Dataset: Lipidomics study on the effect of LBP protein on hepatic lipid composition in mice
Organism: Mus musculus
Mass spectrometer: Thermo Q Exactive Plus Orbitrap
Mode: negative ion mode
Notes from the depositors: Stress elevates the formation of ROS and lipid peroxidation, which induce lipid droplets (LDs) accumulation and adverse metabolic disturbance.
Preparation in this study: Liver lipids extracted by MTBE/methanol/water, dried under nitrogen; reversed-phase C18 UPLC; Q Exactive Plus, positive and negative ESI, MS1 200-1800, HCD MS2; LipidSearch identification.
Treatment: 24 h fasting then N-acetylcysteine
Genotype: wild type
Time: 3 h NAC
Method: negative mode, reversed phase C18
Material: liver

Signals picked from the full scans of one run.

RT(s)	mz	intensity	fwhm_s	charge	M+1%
45	243.9059	8.1e4	27	-	-
45	244.8484	6.0e4	26	-	-
47	201.8497	2.4e5	23	-	-
47	517.8008	7.3e4	16	1	44
48	243.9529	8.7e4	29	-	-
48	301.9553	5.9e4	26	-	-
49	300.7760	1.6e5	22	-	-
49	326.8881	1.4e5	20	1	27
49	401.8807	1.2e5	20	1	41
49	222.8404	1.2e5	22	-	-
49	297.7816	8.6e4	20	-	-
49	356.9128	7.4e4	20	-	-
51	340.9400	4.6e5	20	1	26
52	293.8696	1.3e5	27	-	-
54	234.8196	5.0e5	6	-	-
54	236.8168	1.8e5	4	-	-
54	443.8233	1.8e5	6	-	-
54	277.8745	1.6e5	4	-	-
54	219.8324	1.6e5	8	-	-
54	445.8200	1.1e5	4	-	-
54	235.8197	1.0e5	4	-	-
54	329.8458	9.4e4	4	-	-
55	261.7751	8.0e5	5	-	-
55	207.8363	6.4e5	5	-	-
55	212.9104	2.7e5	34	-	-
55	492.1092	2.3e5	7	-	-
56	501.0919	2.2e5	5	-	-
57	311.0087	1.1e6	6	-	-
57	327.0235	9.3e5	8	-	-
57	254.9814	9.2e5	5	-	-
57	666.3182	6.8e5	6	1	37
57	512.2684	6.7e5	8	1	37
57	231.9313	6.3e5	6	-	-
57	530.1295	6.1e5	5	-	-
57	431.1112	5.6e5	6	-	-
57	418.0007	3.3e5	5	-	-
57	392.0880	2.9e5	5	-	-
57	228.0509	2.8e5	8	-	-
57	530.2794	2.7e5	8	-	-
57	441.0916	2.5e5	5	-	-
57	424.0313	2.2e5	9	-	-
57	451.1207	1.9e5	10	-	-
57	223.9323	1.4e5	7	-	-
57	308.9917	1.4e5	5	-	-
57	370.9732	1.2e5	6	-	-
57	242.0779	1.1e5	12	-	-
57	253.9652	1.0e5	7	-	-
59	276.0407	1.0e6	5	-	-
59	265.0189	9.5e5	5	-	-
59	387.1144	9.3e5	9	1	24
59	248.9566	7.9e5	6	-	-
59	256.0495	7.1e5	8	-	-
59	234.9562	5.8e5	6	-	-
59	639.2999	5.6e5	6	1	37
59	258.0562	4.6e5	8	-	-
59	249.0219	4.5e5	8	-	-
59	408.9601	4.2e5	5	-	-
59	401.0503	4.2e5	6	-	-
59	247.0401	3.9e5	6	-	-
59	341.1088	3.8e5	9	-	-
59	252.9492	3.8e5	6	-	-
59	317.1426	3.5e5	8	-	-
59	237.0911	3.2e5	5	-	-
59	244.0591	3.2e5	8	-	-
59	302.0660	3.0e5	6	-	-
59	431.2108	2.9e5	9	-	-
59	506.2754	2.5e5	6	-	-
59	340.9928	2.5e5	5	-	-
59	208.9845	2.4e5	5	-	-
59	429.1262	2.4e5	9	-	-
59	500.2687	2.1e5	8	-	-
59	299.0982	2.1e5	12	-	-
59	272.9998	2.1e5	8	-	-
59	209.0662	1.9e5	9	-	-
59	496.2739	1.8e5	5	-	-
59	221.0662	1.6e5	6	-	-
59	272.0540	1.6e5	6	-	-
59	320.0078	1.5e5	6	-	-
59	275.0543	1.4e5	6	-	-
59	433.9751	1.3e5	5	-	-
60	311.0495	8.9e5	8	-	-
60	474.1469	6.8e5	6	-	-
60	218.1030	6.1e5	6	-	-
60	334.0819	5.9e5	5	-	-
60	564.1692	4.4e5	6	-	-
60	440.1626	4.1e5	5	-	-
60	384.0541	3.8e5	5	-	-
60	476.1442	3.7e5	4	-	-
60	262.1294	3.5e5	9	-	-
60	397.1154	3.4e5	8	-	-
60	257.0775	3.2e5	9	-	-
60	229.1077	3.1e5	8	-	-
60	350.0149	2.9e5	5	-	-
60	282.0843	2.7e5	9	-	-
60	375.1308	2.5e5	6	-	-
60	323.0596	2.4e5	6	-	-
60	531.2995	2.3e5	12	-	-
60	340.9600	2.3e5	5	-	-
60	455.1021	2.2e5	6	-	-
60	661.2814	2.1e5	6	-	-
60	380.0652	1.9e5	9	-	-
60	269.0441	1.8e5	6	-	-
60	674.3653	1.3e5	5	-	-
60	249.0627	1.2e5	8	-	-
60	253.0927	1.1e5	10	-	-
61	325.0414	1.1e6	5	-	-
61	366.1088	9.6e5	6	-	-
61	582.2725	9.3e5	8	1	28
61	345.0970	8.6e5	6	-	-
61	392.1131	7.9e5	4	-	-
61	408.1418	7.7e5	4	-	-
61	362.1204	7.0e5	5	-	-
61	598.1538	6.4e5	6	1	30
61	286.9780	6.0e5	8	-	-
61	337.0946	5.6e5	8	-	-
61	563.1852	4.6e5	5	-	-
61	552.1633	4.1e5	8	-	-
61	313.9966	3.9e5	6	-	-
61	341.0153	3.9e5	5	-	-
61	734.2746	3.6e5	8	-	-
61	630.2823	3.5e5	6	-	-
61	535.2731	3.3e5	8	-	-
61	488.1684	3.2e5	5	-	-
61	229.0574	3.2e5	8	-	-
61	518.1790	3.1e5	6	-	-
61	323.0882	2.9e5	8	-	-
61	335.0609	2.5e5	8	-	-
61	227.1397	2.4e5	8	-	-
61	336.0981	2.1e5	5	-	-
61	282.0276	2.1e5	6	-	-
61	379.0372	1.6e5	6	-	-
61	421.1363	1.6e5	9	-	-
61	213.1490	1.4e5	14	-	-
61	531.2804	1.1e5	10	-	-
61	245.1027	1.0e5	6	-	-
61	507.2424	9.9e4	7	-	-
62	333.0939	1.1e6	5	-	-
62	620.2976	9.3e5	8	1	32
62	404.1861	7.7e5	8	1	21
62	298.1144	7.4e5	7	-	-
62	219.0131	6.6e5	6	-	-
62	225.0612	4.9e5	10	-	-
62	470.2985	4.7e5	7	-	-
62	598.2457	4.1e5	10	1	41
62	248.0537	3.4e5	8	-	-
62	267.1601	3.3e5	15	-	-
62	534.1582	3.2e5	8	-	-
62	203.0182	2.8e5	5	-	-
62	360.1300	2.8e5	5	-	-
62	264.0279	2.5e5	8	-	-
62	798.3722	2.4e5	8	1	56
62	475.2190	2.2e5	7	-	-
62	271.0698	2.1e5	7	-	-
62	248.9602	1.9e5	8	-	-
62	203.0821	1.9e5	9	-	-
62	303.0833	1.9e5	6	-	-
62	407.2070	1.8e5	11	-	-
62	343.1398	1.8e5	7	-	-
62	207.9682	1.6e5	9	-	-
62	284.0986	1.6e5	6	-	-
62	408.1591	1.6e5	7	-	-
62	463.1362	1.5e5	5	-	-
62	297.1342	1.5e5	6	-	-
62	301.2224	1.5e5	10	-	-
62	688.2845	1.5e5	7	-	-
62	209.0815	1.5e5	13	-	-
62	259.9819	1.4e5	5	-	-
62	549.2909	1.4e5	11	-	-
62	202.1082	1.1e5	6	-	-
62	491.2137	1.1e5	6	-	-
62	297.0764	1.0e5	10	-	-
62	790.4217	1.0e5	7	-	-
62	409.2226	1.0e5	10	-	-
62	411.9311	9.7e4	7	-	-
62	395.0109	9.6e4	8	-	-
62	283.1549	8.4e4	8	-	-
62	271.0616	7.3e4	8	-	-
62	234.9871	7.2e4	17	-	-
64	420.1810	9.2e5	7	1	20
64	519.2787	8.9e5	12	1	31
64	312.0949	8.7e5	13	1	17
64	369.2280	8.3e5	11	1	25
64	269.0878	8.2e5	7	-	-
64	277.1226	6.5e5	7	-	-
64	684.3941	6.2e5	7	1	31
64	297.1130	5.9e5	7	-	-
64	450.2241	5.5e5	8	1	25
64	348.1386	5.2e5	7	-	-
64	283.0608	4.7e5	8	-	-
64	624.3258	4.4e5	8	1	30
64	265.1444	4.3e5	8	-	-
64	404.2188	3.9e5	8	-	-
64	213.1128	3.8e5	11	-	-
64	232.0586	3.7e5	8	-	-
64	266.0885	3.6e5	8	-	-
64	578.3198	3.5e5	8	-	-
64	516.3049	3.5e5	5	-	-
64	335.1106	3.4e5	6	-	-
64	255.0661	3.4e5	7	-	-
64	307.0840	3.3e5	10	-	-
64	417.2356	3.2e5	7	-	-
64	220.0823	3.1e5	9	-	-
64	574.2903	3.1e5	7	-	-
64	369.1335	2.7e5	7	-	-
64	367.2125	2.5e5	11	-	-
64	277.0735	2.3e5	12	-	-
64	287.0439	2.2e5	7	-	-
64	361.2021	2.2e5	10	-	-
64	627.3734	2.1e5	7	-	-
64	553.2880	2.0e5	5	-	-
64	301.1193	1.9e5	7	-	-
64	294.0843	1.8e5	10	-	-
64	380.1573	1.8e5	8	-	-
64	253.0503	1.7e5	4	-	-
64	477.2358	1.7e5	5	-	-
64	638.3893	1.6e5	8	-	-
64	379.1738	1.6e5	10	-	-
64	431.2498	1.5e5	6	-	-
64	738.3024	1.4e5	7	-	-
64	225.1129	1.3e5	13	-	-
64	239.0779	1.3e5	9	-	-
64	545.2758	1.2e5	7	-	-
64	447.2445	1.1e5	7	-	-
64	302.0995	1.0e5	5	-	-
64	416.8832	1.0e5	13	-	-
64	287.0919	1.0e5	8	-	-
64	498.9302	9.7e4	10	-	-
64	314.2072	9.7e4	8	-	-
64	248.0785	9.4e4	9	-	-
64	339.1408	9.3e4	8	-	-
64	306.0877	8.8e4	8	-	-
64	401.2541	7.6e4	12	-	-
65	267.0661	9.3e5	9	1	19
65	242.1760	4.8e5	11	-	-
65	216.0307	3.0e5	7	-	-
65	317.1537	2.4e5	8	-	-
65	301.1080	1.8e5	11	-	-
65	257.0818	1.8e5	7	-	-
65	529.2811	1.6e5	9	-	-
65	507.2808	1.6e5	5	-	-
65	408.2130	1.5e5	8	-	-
65	564.2025	1.5e5	9	-	-
65	264.9342	1.3e5	9	-	-
65	363.1592	1.3e5	7	-	-
65	652.2993	1.2e5	8	-	-
65	511.3276	1.1e5	11	-	-
65	232.0976	9.6e4	8	-	-
65	416.2394	9.5e4	9	-	-
65	437.2166	9.4e4	7	-	-
65	470.1457	9.4e4	5	-	-
65	463.2402	9.2e4	7	-	-
65	525.3067	8.7e4	8	-	-
65	359.9176	8.2e4	11	-	-
65	249.9777	8.2e4	27	-	-
65	493.2636	7.9e4	8	-	-
65	495.2783	7.6e4	11	-	-
65	397.1864	6.9e4	11	-	-
66	391.2127	8.8e5	9	1	24
66	413.2180	3.2e5	14	1	28
66	393.2294	2.4e5	11	1	24
66	313.2020	2.3e5	11	-	-
66	543.3193	2.3e5	8	-	-
66	489.2861	1.7e5	9	-	-
66	510.2280	1.7e5	7	-	-
66	232.0436	1.6e5	9	-	-
66	263.0972	1.4e5	11	-	-
66	395.2069	1.3e5	12	-	-
66	559.3138	1.3e5	8	-	-
66	426.1457	1.2e5	9	-	-
66	509.3121	1.1e5	11	-	-
66	332.9216	1.1e5	8	-	-
66	532.2961	9.5e4	5	-	-
66	469.2806	7.6e4	8	-	-
66	257.1391	7.3e4	11	-	-
66	399.2023	7.0e4	7	-	-
66	558.3111	6.9e4	11	-	-
66	463.3065	5.8e4	12	-	-
68	475.2677	6.3e5	11	1	28
68	351.2176	5.4e5	13	1	21
68	377.1970	3.3e5	12	-	-
68	331.1913	2.6e5	9	-	-
68	429.2131	2.4e5	12	-	-
68	253.0867	2.3e5	11	-	-
68	201.1127	2.0e5	17	-	-
68	365.1970	1.7e5	9	-	-
68	411.2024	1.7e5	11	-	-
68	349.2020	1.7e5	16	1	29
68	348.8955	1.3e5	15	-	-
68	280.9082	1.0e5	14	-	-
68	507.2056	1.0e5	13	-	-
68	227.1285	9.8e4	29	-	-
68	413.1955	9.5e4	9	-	-
68	513.3431	9.3e4	9	-	-
68	500.8445	8.6e4	9	-	-
68	375.2174	8.0e4	16	-	-
68	505.2808	7.7e4	9	-	-
68	253.1443	7.6e4	9	-	-
68	248.0329	7.2e4	8	-	-
68	285.1132	6.9e4	7	-	-
68	345.1705	6.6e4	12	-	-
68	399.2385	6.1e4	11	-	-
68	247.0625	6.1e4	9	-	-
68	296.8821	5.9e4	9	-	-
69	458.2031	3.3e5	11	-	-
69	477.2252	3.0e5	8	1	30
69	327.2176	2.3e5	13	1	29
69	445.2079	1.9e5	14	-	-
69	461.2524	1.9e5	8	-	-
69	559.2294	1.5e5	9	-	-
69	215.1284	1.1e5	26	-	-
69	575.2035	9.9e4	14	-	-
69	516.8182	9.3e4	13	-	-
69	584.8065	8.5e4	9	-	-
69	603.2635	7.0e4	7	-	-
69	448.8311	6.8e4	11	-	-
69	1122.3788	6.7e4	21	-	-
69	409.1865	6.6e4	11	-	-
69	521.2934	6.4e4	12	-	-
69	217.0140	6.3e4	23	-	-
69	600.7808	6.1e4	11	-	-
71	491.2415	1.1e6	11	1	28
71	534.2275	1.0e6	9	1	40
71	420.2504	5.0e5	8	1	24
71	451.2700	4.4e5	11	1	33
71	377.2333	3.9e5	11	-	-
71	461.2031	3.6e5	11	1	24
71	439.2699	2.8e5	9	1	31
71	374.2446	2.8e5	8	1	26
71	815.5686	1.8e5	11	1	49
71	371.0226	1.5e5	9	-	-
71	405.2645	1.5e5	12	1	35
71	379.2125	1.2e5	12	-	-
71	412.1972	1.2e5	8	-	-
71	223.1336	1.1e5	22	-	-
71	241.1442	1.0e5	11	-	-
71	801.5529	9.8e4	7	-	-
71	281.1078	9.5e4	8	-	-
71	295.1913	7.7e4	11	-	-
71	488.2380	6.7e4	8	-	-
71	211.1336	6.6e4	20	-	-
71	295.0247	6.2e4	7	-	-
72	304.0470	9.4e5	10	1	18
72	333.2070	2.4e5	15	-	-
72	572.1813	2.2e5	11	1	31
72	473.2024	2.2e5	10	-	-
72	459.2034	2.0e5	14	1	27
72	443.1925	1.4e5	15	-	-
72	255.1600	1.1e5	12	-	-
72	437.2906	1.1e5	11	-	-
72	379.2490	1.0e5	12	-	-
72	513.1219	1.0e5	10	-	-
72	493.3172	7.7e4	12	-	-
72	355.2491	7.2e4	14	-	-
72	381.2645	7.1e4	14	-	-
72	329.1758	6.7e4	14	-	-
72	319.1913	6.5e4	10	-	-
72	604.3266	6.3e4	12	-	-
72	255.1025	6.0e4	8	-	-
73	426.1923	9.6e5	12	1	40
73	474.1977	5.8e5	11	1	25
73	361.1636	1.4e5	11	-	-
73	395.2440	1.3e5	11	-	-
73	499.3099	1.1e5	18	1	41
73	495.3330	1.0e5	11	1	48
73	396.9941	9.8e4	11	-	-
73	377.1372	9.4e4	7	-	-
73	526.3206	8.3e4	8	-	-
73	389.1970	8.2e4	14	-	-
73	349.1091	8.0e4	8	-	-
73	628.3262	7.6e4	18	-	-
73	307.1914	6.0e4	14	-	-
75	335.2227	6.0e5	14	1	22
75	236.1051	5.7e5	11	1	10
75	221.1543	3.7e5	11	1	15
75	431.1838	3.3e5	11	1	18
75	257.1756	1.8e5	12	-	-
75	497.3486	1.7e5	12	1	30
75	601.2473	1.6e5	12	-	-
75	220.1464	1.4e5	10	-	-
75	445.2961	1.3e5	18	-	-
75	371.2438	1.1e5	10	-	-
75	540.2729	9.6e4	16	-	-
75	442.2083	7.8e4	14	-	-
75	557.1694	6.2e4	11	-	-
76	239.1286	1.1e6	11	1	14
76	311.2227	5.9e5	14	-	-
76	297.1528	1.6e5	11	1	32
76	358.2060	8.8e4	11	-	-
76	477.3221	7.3e4	14	-	-
76	473.2388	6.3e4	12	-	-
76	349.2383	6.3e4	8	-	-
77	588.1762	2.9e5	12	1	45
77	359.2227	2.6e5	14	-	-
77	372.1848	1.1e5	11	1	38
77	441.2645	7.5e4	11	-	-
79	309.2070	2.0e5	25	1	24
79	408.2217	1.8e5	12	-	-
79	363.2437	1.1e5	8	-	-
79	481.2991	1.1e5	15	1	31
79	267.1964	1.1e5	16	-	-
